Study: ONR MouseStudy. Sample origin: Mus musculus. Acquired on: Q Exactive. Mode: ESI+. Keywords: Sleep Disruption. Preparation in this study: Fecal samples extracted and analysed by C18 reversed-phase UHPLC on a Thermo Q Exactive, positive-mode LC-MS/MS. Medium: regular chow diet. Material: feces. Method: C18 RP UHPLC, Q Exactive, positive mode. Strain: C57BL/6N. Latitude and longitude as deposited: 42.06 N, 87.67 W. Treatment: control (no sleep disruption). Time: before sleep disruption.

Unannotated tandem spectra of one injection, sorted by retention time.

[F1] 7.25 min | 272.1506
- 272.1505(100)
- 230.1405(54)
- 232.0692(29)
- 231.1243(27)
- 231.1438(7)
- 148.0865(6)
- 162.9980(6)
- 149.0708(6)
- 190.0966(5)
- 124.0869(3)
- 64.9779(3)
- 135.0031(2)
- 232.1262(2)
- 204.0666(2)
- 164.1682(1)
- 54.8932(1)

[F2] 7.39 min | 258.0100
- 87.9771(100)
- 104.0084(74)
- 190.0201(21)
- 147.0143(15)
- 105.0036(9)
- 80.9480(8)
- 90.9766(6)
- 107.0604(6)
- 148.0094(5)
- 155.9652(4)

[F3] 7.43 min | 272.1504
- 272.1505(100)
- 230.1404(53)
- 231.1243(23)
- 232.0697(18)
- 231.1438(8)
- 124.0870(5)
- 148.0869(5)
- 149.0714(4)
- 135.0028(4)
- 64.9779(3)
- 162.9980(3)
- 190.0978(2)
- 90.9769(2)
- 213.1138(1)
- 189.1133(1)
- 232.1278(1)
- 214.0980(1)
- 69.0450(1)

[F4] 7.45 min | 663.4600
- 495.2677(100)
- 439.2020(52)
- 551.3246(47)
- 383.1411(35)
- 496.2695(32)
- 607.3911(23)
- 327.0789(22)
- 57.0705(20)
- 552.3304(19)
- 440.2090(11)
- 475.2623(7)
- 629.2378(6)
- 272.3121(5)
- 185.7849(5)
- 459.2628(5)
- 64.9777(5)
- 93.9670(5)
- 181.9996(5)

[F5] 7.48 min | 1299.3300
- 91.0576(100)
- 355.0710(43)
- 167.0558(37)
- 285.0090(36)
- 73.0473(28)
- 357.0687(17)
- 356.0726(17)
- 359.0278(17)
- 361.0274(12)
- 299.0601(12)
- 225.0430(11)
- 1146.0427(10)
- 91.9283(10)
- 1004.0493(9)
- 300.0634(9)
- 147.0981(9)
- 1211.4152(8)
- 889.2526(8)

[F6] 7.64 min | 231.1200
- 231.1232(100)
- 150.0662(69)
- 149.0713(36)
- 83.0606(34)
- 148.0869(33)
- 190.0972(33)
- 162.9979(24)
- 189.1136(18)
- 107.0605(13)
- 212.1286(12)
- 90.9768(12)
- 165.9628(12)
- 104.0082(11)
- 87.9771(9)
- 118.9495(7)
- 167.9619(7)
- 121.9730(6)
- 149.0821(5)

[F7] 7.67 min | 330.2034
- 207.1242(100)
- 124.0870(73)
- 165.1136(56)
- 166.0977(24)
- 148.0871(14)
- 208.1278(12)
- 83.0605(11)
- 90.9769(8)
- 166.1165(5)
- 125.0906(5)
- 125.0709(5)
- 230.1398(4)
- 64.9778(3)

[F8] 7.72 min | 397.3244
- 379.3142(100)
- 397.3248(43)
- 380.3170(32)
- 321.3266(5)
- 90.9767(3)

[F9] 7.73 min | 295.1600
- 213.1137(100)
- 84.9598(47)
- 254.1404(41)
- 230.8745(31)
- 235.8712(29)
- 231.9002(25)
- 237.1134(24)
- 270.8684(23)
- 232.8707(23)
- 172.0880(22)
- 288.8801(22)
- 249.8870(21)
- 204.8955(21)
- 116.9720(16)
- 253.8809(15)
- 272.8658(14)
- 209.8912(13)
- 203.8823(12)
